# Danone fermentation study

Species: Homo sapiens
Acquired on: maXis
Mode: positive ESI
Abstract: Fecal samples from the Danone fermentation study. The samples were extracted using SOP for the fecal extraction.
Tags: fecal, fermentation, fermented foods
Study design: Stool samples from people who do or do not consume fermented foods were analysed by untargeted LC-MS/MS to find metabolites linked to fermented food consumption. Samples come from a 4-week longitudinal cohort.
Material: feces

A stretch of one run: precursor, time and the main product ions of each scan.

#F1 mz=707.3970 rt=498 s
87.0419|5
101.0927|4
115.0729|4
117.0887|19
137.1084|3
175.1268|10
204.1546|5
233.1741|4
333.0417|4
337.1052|9
365.1331|45
366.1346|6
489.2650|3
521.2169|3
534.2667|6
651.3394|10
652.3471|4
704.6359|4
705.3851|3
705.4545|4
705.5171|4
707.3980|100

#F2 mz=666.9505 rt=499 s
87.0424|100
101.0593|13
145.0843|20
173.0882|10
200.1261|13
203.1237|29
229.1441|12
233.1759|12
287.1805|14
311.2893|12
314.2323|15
357.2809|19
371.2667|10
429.2705|11
531.4121|10
598.0591|12
651.5294|12
663.4426|21
663.4843|19
664.4244|26
664.4675|25
666.9489|88

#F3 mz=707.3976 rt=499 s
99.0772|7
101.0921|11
108.0816|8
115.0718|7
117.0873|20
175.1360|14
195.1471|8
204.1466|7
233.1759|18
287.0373|7
297.0245|7
315.0316|9
337.1055|29
338.1078|11
365.1383|58
366.1325|20
651.3287|11
704.4075|7
704.5912|7
705.3679|11
705.4123|15
707.3969|100

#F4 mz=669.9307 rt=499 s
81.0298|6
87.0415|29
99.0784|7
175.1198|5
200.1212|13
203.1272|9
229.1449|11
258.1631|6
279.2270|6
283.2609|6
311.2933|7
337.0999|6
345.2121|5
355.2885|7
371.2374|5
371.2578|5
417.2478|5
646.4279|8
666.9548|30
667.4597|30
667.9510|18
669.9322|100

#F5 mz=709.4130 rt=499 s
117.0905|11
175.1299|3
204.1506|7
215.1493|3
233.1744|12
337.1038|29
338.1081|5
365.1361|35
523.2184|4
551.2788|4
579.2852|6
580.2659|4
636.3482|3
652.3430|3
653.3493|6
654.3387|3
706.4686|4
706.9847|3
707.3954|56
707.4975|4
707.5493|3
709.4138|100

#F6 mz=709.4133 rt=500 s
99.0762|2
115.0736|2
137.0979|2
175.1332|2
337.1058|4
365.1367|11
366.1381|5
505.2747|2
551.2723|2
579.2806|4
580.2868|1
597.2850|2
651.3293|3
653.3451|5
654.3490|2
690.4633|2
706.0119|2
706.4155|2
707.3948|46
707.4838|6
707.5647|2
709.4138|100

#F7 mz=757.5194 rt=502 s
81.0281|5
87.0412|3
99.0776|2
117.0883|4
175.1315|6
186.1245|3
233.1714|3
244.1671|2
273.1879|3
361.1877|3
365.1381|10
367.1413|2
417.2499|3
473.3212|5
474.3125|3
505.3322|3
563.3741|3
747.0201|3
754.5577|4
755.0403|22
755.5422|23
757.5198|100

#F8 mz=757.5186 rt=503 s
81.0297|2
99.0789|2
117.0898|9
175.1333|6
186.1198|2
233.1825|2
234.1768|2
331.2093|2
365.1371|5
366.1463|1
389.2492|2
447.3094|2
473.3315|1
505.3358|1
621.4266|1
737.4888|1
747.0373|1
753.5541|2
755.0434|17
755.4697|2
755.5498|10
757.5204|100

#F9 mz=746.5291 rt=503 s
81.0303|17
87.0418|16
99.0782|22
117.0894|100
175.1307|57
186.1240|53
215.1443|53
233.1717|30
244.1668|33
291.2180|17
302.2108|29
331.2420|13
389.2536|14
429.2775|15
447.2938|11
505.3534|12
563.3791|20
621.4179|15
737.5089|21
743.5207|16
744.4999|13
744.8367|35

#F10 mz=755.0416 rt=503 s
99.0789|23
101.0962|14
117.0904|62
175.1331|39
215.1442|34
233.1714|44
273.1837|25
302.2106|22
302.7040|15
331.1964|18
365.1379|52
366.1389|23
371.2469|16
389.2534|21
390.2644|22
473.3170|17
505.3365|15
563.3763|27
679.4565|17
751.5250|18
752.5738|19
755.0419|100

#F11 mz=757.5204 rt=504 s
117.0891|7
175.1316|4
215.1410|2
233.1718|2
244.1647|1
273.1874|2
291.2256|2
302.2160|2
313.1959|2
331.2177|2
365.1422|2
371.2365|1
389.2610|2
447.2975|3
563.3791|2
622.4196|2
738.5223|1
746.5262|2
755.0432|13
755.4771|1
755.5458|15
757.5211|100

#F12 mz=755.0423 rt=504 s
81.0293|11
108.0868|9
117.0899|46
175.1340|28
215.1453|14
233.1722|25
244.1655|12
273.1879|9
302.2059|9
331.7272|11
365.1347|15
389.2533|10
447.2856|15
505.3466|9
563.3833|14
679.4523|9
737.5128|9
746.5383|15
748.0387|11
751.5192|11
752.5583|10
755.0445|100

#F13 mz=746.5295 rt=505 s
81.0289|17
99.0784|17
101.0930|19
117.0889|100
157.1199|21
175.1313|81
186.1239|68
215.1427|58
233.1737|38
244.1684|34
273.1816|21
302.2071|15
331.2074|20
389.2476|22
447.2934|18
505.3338|18
563.3785|36
621.4186|22
737.5014|20
743.5139|15
744.4953|15
744.8476|57

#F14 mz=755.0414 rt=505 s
81.0298|12
117.0899|53
175.1312|27
186.1216|19
215.1411|20
233.1730|14
244.1650|19
273.1891|37
302.2082|12
331.2090|14
365.1333|15
389.2596|14
447.2968|21
563.3733|19
621.4097|12
737.4937|12
738.5104|12
746.5273|12
747.0279|19
751.5217|12
752.5727|15
755.0414|100

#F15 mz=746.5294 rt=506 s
81.0298|30
87.0427|17
99.0800|44
101.0953|28
115.0732|17
117.0893|100
157.1026|17
157.1208|23
175.1331|66
186.1243|73
215.1436|56
233.1729|36
244.1655|57
273.1880|30
302.2065|35
331.2121|18
447.2929|27
505.3346|18
621.4227|38
679.4621|20
737.4993|21
744.8398|84

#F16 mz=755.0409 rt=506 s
99.0772|20
117.0900|39
175.1314|24
186.1265|8
233.1719|25
244.1618|9
273.1828|11
331.2291|21
365.1347|10
389.2564|10
447.2874|23
505.3353|15
563.3762|13
564.3748|11
621.4175|9
679.4531|8
746.5319|10
747.0223|10
751.5085|11
752.5108|10
752.5567|15
755.0429|100

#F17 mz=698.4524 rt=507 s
87.0428|21
145.0851|3
159.1147|3
200.1222|12
203.1320|5
214.1392|3
229.1390|6
252.8761|4
258.1594|5
337.1100|4
377.2585|3
533.3842|3
591.3759|3
661.4420|3
667.9041|3
675.4493|6
694.9799|4
695.5276|12
695.9751|51
696.4761|20
696.5599|3
698.4537|100

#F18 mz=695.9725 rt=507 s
87.0416|100
109.0661|7
163.0943|7
185.0826|6
203.1322|28
229.1393|16
230.1414|9
311.2973|9
315.2910|8
335.1640|8
337.1083|9
427.2610|8
541.8657|8
660.7132|7
675.4629|12
675.9425|9
692.4598|18
692.5247|8
693.4574|11
693.5024|28
694.0069|17
695.9771|48

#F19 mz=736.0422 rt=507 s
87.0407|46
99.0796|31
101.0941|33
108.0826|25
115.0739|94
117.0884|94
118.0933|16
137.1058|21
157.1192|31
166.1297|38
175.1306|100
204.1546|61
233.1754|69
247.8305|19
267.1747|16
337.1012|33
505.3409|34
583.3970|20
612.4118|23
733.4711|18
733.5431|38
734.4717|20

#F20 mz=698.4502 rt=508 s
81.0275|3
87.0425|30
115.0764|3
117.0887|3
200.1248|9
203.1269|8
211.1517|3
229.1410|11
258.1625|4
287.1904|3
287.6919|3
337.1042|5
345.7283|2
355.8087|3
365.1377|2
384.3138|2
652.4536|3
675.9390|5
695.5143|6
695.9742|35
696.4694|33
698.4521|100

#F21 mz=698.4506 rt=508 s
81.0303|3
87.0424|20
99.0784|3
117.0896|4
200.1239|2
203.1280|3
212.1362|2
229.1414|6
261.1667|2
287.1880|2
302.1950|2
311.1926|2
384.3364|2
457.2936|2
646.9234|2
675.4394|2
691.5872|2
694.5135|2
695.5260|5
695.9744|34
696.4763|25
698.4515|100

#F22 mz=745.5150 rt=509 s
81.0282|25
115.0729|38
117.0891|100
157.1194|24
186.1255|57
215.1442|26
233.1762|26
272.1776|23
273.1887|35
302.7110|27
389.2511|36
445.2773|24
447.2926|27
621.4136|30
679.4711|40
737.5070|30
742.4916|38
743.1948|46
743.5109|50
743.5394|35
743.8784|32
745.5129|90

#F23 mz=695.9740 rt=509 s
87.0424|70
88.0484|14
99.0786|12
117.0870|21
145.0836|14
157.1021|11
175.1322|15
200.1190|25
209.1266|14
287.1872|16
314.1813|11
359.2145|14
589.3559|14
649.4017|14
675.4615|16
679.5369|11
692.4893|25
692.7674|16
693.4741|40
693.5141|44
694.0105|25
695.9729|100

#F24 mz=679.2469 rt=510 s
87.0426|7
117.0882|7
149.1291|4
176.1452|3
337.1045|56
338.1082|9
357.2807|10
358.2819|3
365.1350|100
366.1360|21
367.1389|7
677.4099|14
677.4586|8

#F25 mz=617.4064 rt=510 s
81.0316|13
99.0803|6
157.1189|14
175.1395|10
187.0397|6
203.1332|9
206.1364|8
307.1896|6
321.2429|6
352.9626|7
384.3697|6
399.0679|8
534.8845|7
539.9952|6
573.3741|6
614.4611|6
614.8950|7
614.9330|13
615.4258|30
615.4837|18
615.5848|14
617.4066|100

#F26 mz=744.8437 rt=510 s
99.0795|21
117.0922|41
175.1300|33
186.1207|14
215.1439|29
233.1752|22
244.1619|16
291.2166|20
302.2082|14
302.7119|17
313.1982|16
329.1845|17
495.3294|19
525.8650|19
563.3820|25
583.8918|15
737.5006|24
741.5317|14
742.4963|64
742.9954|83
743.2035|25
744.8430|100

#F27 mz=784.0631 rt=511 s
117.0906|50
159.1393|16
175.1371|46
197.1081|28
215.1353|20
227.1221|17
233.1675|18
244.1725|41
337.0995|31
445.2152|21
454.2866|19
464.2921|19
505.3427|18
611.4232|19
621.3947|21
780.4573|37
781.4758|31
781.5316|53
781.5912|57
782.4763|21
782.5514|50
784.0631|100

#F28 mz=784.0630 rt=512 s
81.0265|10
101.0949|13
117.0907|48
157.1002|15
175.1326|20
187.1382|9
233.1724|17
244.1665|11
260.2299|11
302.2094|11
313.1984|17
337.1130|11
360.2549|12
418.3011|20
545.3666|15
621.4112|9
778.8746|10
780.4677|17
780.5026|17
781.5606|22
782.5413|15
784.0667|100

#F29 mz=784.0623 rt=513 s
81.0285|13
117.0893|53
175.1313|30
215.1412|13
233.1714|26
234.1731|8
244.1714|13
291.2138|9
331.2283|10
337.1035|12
389.2493|10
505.3292|9
563.3759|12
679.4625|12
737.5050|11
775.5495|9
776.5516|10
780.5032|11
781.4490|9
781.5183|9
781.5853|16
784.0605|100

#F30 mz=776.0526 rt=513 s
81.0287|10
87.0423|10
101.0959|14
117.0892|100
175.1320|49
186.1207|35
215.1455|33
233.1728|22
244.1655|30
273.1869|22
273.6941|8
291.2157|10
302.2064|16
331.2186|9
337.1045|9
389.2506|26
448.2914|8
505.3346|18
563.3749|9
621.4232|10
737.4971|10
773.5838|8

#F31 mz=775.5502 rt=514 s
81.0305|27
87.0428|10
99.0780|15
115.0721|22
117.0887|100
118.0947|17
175.1328|77
186.1228|60
206.1415|11
215.1446|57
233.1743|44
234.1754|13
244.1662|40
273.1859|24
302.2086|35
313.1986|11
331.2247|14
349.2585|13
447.2921|25
505.3381|18
563.3853|24
679.4683|21

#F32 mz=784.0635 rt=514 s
117.0902|35
175.1304|16
186.1220|13
215.1431|15
233.1722|11
244.1638|11
273.1793|14
313.1935|10
331.2089|10
389.2535|11
390.2599|9
505.3347|12
561.3588|13
563.3813|16
621.4188|9
679.4645|9
737.5034|8
776.0544|8
780.4664|14
781.5800|21
782.0801|15
784.0640|100

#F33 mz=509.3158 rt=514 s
87.0477|4
95.0770|5
109.1029|4
117.0916|6
127.1463|3
161.0109|5
177.1130|3
183.2081|3
256.2662|7
268.0959|4
283.2790|4
287.0969|3
291.2200|4
291.7068|3
391.3476|5
491.5750|5
493.5587|3
506.3602|6
506.3943|3
507.2971|4
507.4029|5
509.3181|100

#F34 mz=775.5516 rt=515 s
87.0406|21
99.0782|29
115.0756|19
117.0897|100
157.1215|12
175.1322|62
176.1341|12
184.0741|13
186.1230|54
215.1426|57
233.1731|28
244.1672|31
273.1887|40
291.2168|22
302.2090|20
331.2304|15
447.2952|18
505.3358|35
563.3716|16
679.4589|15
737.5027|14
771.5068|11

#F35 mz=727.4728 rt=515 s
81.0308|7
87.0424|33
99.0771|10
108.0860|6
115.0772|7
117.0892|20
137.1058|7
157.1244|8
166.1232|7
167.1275|4
175.1332|13
302.2073|5
337.1037|16
365.1317|4
429.2834|5
685.4305|6
704.4701|5
724.4949|4
724.9933|45
725.1640|5
725.5037|32
727.4751|100

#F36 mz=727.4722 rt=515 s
81.0279|7
87.0422|26
99.0773|3
115.0746|5
117.0896|17
137.1044|4
145.0856|3
157.1204|4
166.1251|3
175.1343|6
200.1212|5
203.1291|3
204.1574|3
229.1392|3
233.1753|5
258.1670|3
287.6892|3
337.1053|3
724.9932|27
725.4963|28
725.8131|3
727.4744|100

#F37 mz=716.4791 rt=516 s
81.0310|8
87.0420|100
117.0899|13
145.0851|7
184.0953|6
200.1221|14
201.1605|13
203.1275|21
229.1374|12
233.1736|12
258.1625|9
261.1628|9
276.1596|9
321.2542|12
331.1151|7
339.2746|10
351.2342|7
414.3000|32
415.2999|12
696.5552|17
713.4771|9
713.9651|6

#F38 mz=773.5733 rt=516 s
87.0427|20
99.0783|44
101.0942|24
115.0738|21
117.0904|93
157.1189|29
175.1317|100
186.1242|63
215.1453|90
233.1726|58
244.1628|54
273.1906|49
291.2125|20
302.2047|39
331.2234|18
389.2473|38
389.2840|16
447.2966|39
505.3369|45
563.3748|39
621.4072|16
679.4620|25

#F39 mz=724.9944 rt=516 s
87.0422|70
99.0787|9
101.0942|12
108.0860|7
115.0740|9
117.0896|53
145.0830|10
157.1214|8
159.1358|8
166.1282|10
175.1337|24
203.1233|13
229.1445|9
233.1731|20
261.1678|7
337.1052|13
686.4315|8
704.4652|14
704.9677|20
722.5283|26
723.0226|8
724.9974|100

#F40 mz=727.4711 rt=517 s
81.0283|4
87.0427|17
99.0781|5
108.0864|2
115.0722|2
117.0903|10
137.1045|4
157.1244|3
175.1345|7
203.1280|5
206.1382|2
215.1507|4
233.1726|6
244.1644|2
291.2173|3
685.4355|3
704.4651|4
724.4620|2
724.9955|33
725.4990|30
725.8312|2
727.4727|100

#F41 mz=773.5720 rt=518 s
81.0295|34
87.0417|29
99.0798|36
115.0741|44
117.0884|100
157.1204|29
175.1307|82
186.1229|63
215.1450|58
233.1726|47
244.1651|91
273.1836|39
291.2109|27
302.2100|40
331.2285|32
389.2489|43
447.2959|46
505.3337|69
563.3744|38
621.4186|42
679.4553|33
737.5015|33

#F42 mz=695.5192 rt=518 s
175.1310|3
181.0989|3
181.1287|2
191.0853|2
200.1180|3
211.1290|6
261.1732|3
311.2906|2
319.2480|3
331.2123|3
338.1058|2
374.2818|3
385.3442|3
395.2402|4
408.2444|2
583.8946|2
692.4692|6
692.8036|3
693.4588|7
693.5179|13
693.7914|3
695.5245|100

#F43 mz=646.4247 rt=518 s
87.0436|10
99.0772|7
109.0980|4
156.0752|4
156.9455|4
167.0815|4
206.1385|13
220.1727|4
321.9330|5
322.2286|5
337.1056|100
338.1274|5
354.9519|6
365.1528|5
381.3725|5
617.7732|4
643.4431|9
643.4792|9
643.9436|17
644.3868|4
644.4457|19
646.4277|99

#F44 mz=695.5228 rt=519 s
87.0418|2
101.0693|2
111.0436|1
117.0866|1
135.0843|2
210.9647|1
215.1784|1
281.2745|1
304.2206|1
309.2538|1
337.2346|2
356.2617|1
395.2500|2
396.2739|1
397.2924|1
505.3403|1
657.5374|1
680.6987|1
692.5070|1
693.0621|2
693.5136|5
695.5238|100

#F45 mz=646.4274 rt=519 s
82.0339|5
99.0768|11
117.0901|8
146.1471|5
157.1213|11
195.1029|4
206.1399|14
216.1698|4
273.2033|4
337.0453|7
337.1044|100
338.1071|4
402.1645|5
417.2584|5
563.4080|5
594.5333|4
623.9271|6
643.4186|12
643.4766|10
643.9460|46
644.4581|24
646.4274|98

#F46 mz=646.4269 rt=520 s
81.0297|6
99.0792|10
159.1375|5
175.1328|13
181.1327|6
206.1374|17
215.1630|5
264.1754|6
293.1984|5
302.8283|6
337.1036|100
338.1129|5
367.2651|5
542.7744|5
624.4333|6
643.3840|6
643.4468|6
643.4816|5
643.9434|25
644.4497|33
644.6069|7
646.4301|79

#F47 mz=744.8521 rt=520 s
81.0296|9
87.0417|9
99.0770|9
115.0748|8
117.0884|17
157.1220|9
175.1367|13
215.1421|9
233.1720|10
247.8291|15
364.2443|7
409.2649|9
438.2877|7
467.3081|11
505.3240|7
525.3448|11
621.4222|10
737.5031|9
738.5139|9
741.5043|12
743.1886|16
744.8462|100

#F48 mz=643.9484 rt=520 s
117.0699|23
157.1227|33
170.1250|25
184.1149|26
206.1275|67
235.1315|24
249.1606|34
326.1977|24
340.1209|25
429.2870|28
469.3188|39
531.3006|24
573.8896|24
623.9250|39
625.3917|25
640.4022|84
640.8403|32
640.9306|54
641.3467|58
641.4229|50
641.4642|100
641.9310|49

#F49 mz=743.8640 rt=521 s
87.0435|50
99.0783|44
115.0765|42
117.0883|53
157.1219|54
233.1719|86
305.8680|48
331.2282|39
363.9099|53
389.2514|48
447.2900|44
467.3136|36
496.3297|42
496.8378|47
621.4238|38
737.5021|100
738.5129|47
740.5731|36
741.4913|76
741.8779|35
741.9873|35
743.8616|58

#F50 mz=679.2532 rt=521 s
337.1043|48
338.1070|14
357.2748|5
358.2799|3
359.2895|3
365.1358|100
366.1377|24
367.1401|4
677.4166|8

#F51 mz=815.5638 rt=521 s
81.0292|4
99.0797|5
117.0901|15
184.0722|8
223.1778|4
244.1701|6
302.2125|5
325.2240|7
337.0970|5
365.1494|4
503.3417|4
622.4240|4
644.0557|4
740.5528|4
785.0529|4
811.4616|6
811.5100|4
812.6086|4
813.0726|16
813.5134|4
813.5841|24
815.5615|100

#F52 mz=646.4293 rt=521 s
87.0411|7
99.0759|8
117.0886|7
159.1375|5
175.1341|5
177.1161|4
293.2050|9
337.1024|87
338.1072|7
339.1000|5
353.2296|4
365.1436|10
500.9918|5
609.4786|6
623.6688|5
627.4383|6
643.4327|8
643.9449|20
644.3910|5
644.4504|11
644.5200|6
646.4286|100

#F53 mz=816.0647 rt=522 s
115.0685|4
117.0888|9
175.1156|4
176.1376|5
186.1211|6
215.1441|4
244.1698|5
273.1873|6
311.1758|4
337.1003|7
365.1325|4
371.2420|4
447.2896|4
496.3324|5
563.3844|4
679.4498|4
813.0801|32
813.5890|33
814.0803|17
814.4824|4
814.5300|6
816.0621|100

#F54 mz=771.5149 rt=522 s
81.0314|10
87.0411|22
99.0798|11
115.0742|15
117.0891|17
157.1216|18
175.1331|8
186.1268|10
215.1463|9
233.1759|7
258.1663|7
270.7098|6
282.1951|7
302.2148|10
447.2895|11
505.3339|7
564.3694|6
621.4129|6
679.4633|7
769.0330|32
769.5350|21
771.5186|100

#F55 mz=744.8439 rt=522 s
81.0284|7
99.0800|8
101.0933|7
117.0904|15
157.1197|8
186.1260|12
200.1207|6
233.1741|17
267.1721|7
302.1997|6
438.2943|6
447.2908|7
496.3269|10
505.3274|8
525.3484|8
563.3660|9
679.4572|8
737.5150|10
741.5441|8
742.5056|6
743.1846|20
744.8458|100

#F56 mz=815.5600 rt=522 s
81.0317|2
117.0905|9
175.1318|7
184.0729|2
215.1430|3
233.1728|5
235.1802|2
244.1622|2
273.1894|2
291.2162|2
337.1106|3
365.1324|2
563.3715|2
679.4619|4
719.5060|2
804.5596|2
812.5229|2
812.5870|3
813.0777|27
813.5190|3
813.5840|18
815.5618|100

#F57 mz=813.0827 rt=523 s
81.0276|16
117.0920|51
157.1257|21
175.1321|49
184.0738|19
215.1455|34
233.1726|24
244.1665|26
255.1523|19
313.1989|18
448.2972|16
471.3496|17
554.8760|19
679.4520|18
728.4794|17
737.5056|28
777.5331|20
809.4622|33
810.4578|21
811.1204|17
811.5139|31
813.0776|100

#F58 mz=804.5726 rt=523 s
117.0888|100
175.1300|47
176.1363|9
186.1216|28
215.1457|22
224.1684|9
233.1712|25
244.1635|34
302.2151|12
331.7298|12
337.1063|10
355.0306|11
389.2447|9
441.2849|13
506.3362|16
563.3783|12
621.4135|12
633.4435|12
679.4719|9
749.0291|9
801.6666|9
803.0542|10

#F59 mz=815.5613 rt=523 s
87.0415|1
99.0784|2
117.0900|6
157.1041|1
157.1216|2
175.1298|5
184.0779|2
186.1227|3
215.1432|2
233.1740|4
273.1813|2
331.2321|2
337.0976|2
360.7431|2
371.2401|1
389.2538|2
447.2903|2
487.3293|1
804.5726|2
813.0867|18
813.5848|21
815.5604|100

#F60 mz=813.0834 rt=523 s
81.0308|17
115.0712|16
117.0879|60
175.1338|45
186.1247|16
196.1535|13
215.1465|21
233.1718|27
273.1868|16
309.0240|14
313.1958|14
331.2062|15
353.0130|19
355.0338|21
360.2543|14
505.3326|22
563.3711|27
737.5043|16
809.4796|19
810.6177|20
811.1085|28
813.0838|100

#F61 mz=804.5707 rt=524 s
99.0796|18
101.0954|26
117.0896|100
157.1207|16
175.1320|67
186.1207|29
215.1450|67
233.1723|38
244.1662|38
273.1902|46
273.6976|13
291.2141|24
299.7278|14
331.2336|27
355.0293|60
356.0247|14
389.2526|20
447.2940|18
505.3301|27
621.4202|14
679.4574|20
802.5475|14

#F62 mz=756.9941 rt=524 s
87.0427|38
175.1354|4
229.1411|4
261.1690|3
337.1037|74
338.1051|12
339.1079|3
365.1324|6
417.2416|3
445.2382|5
719.5112|4
733.4775|9
733.9579|3
733.9940|3
734.4902|3
753.5493|4
754.0093|31
754.4495|5
754.5192|37
754.8300|3
755.0217|22
756.9955|100

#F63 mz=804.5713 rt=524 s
81.0297|24
99.0790|18
101.0951|23
115.0750|29
117.0895|100
175.1326|88
186.1218|56
215.1456|58
233.1745|56
244.1654|55
273.1885|55
291.2166|30
302.7104|37
331.2234|21
360.2521|18
389.2456|22
447.2901|22
505.3444|18
563.3677|27
621.4122|23
795.5496|23
801.5385|18
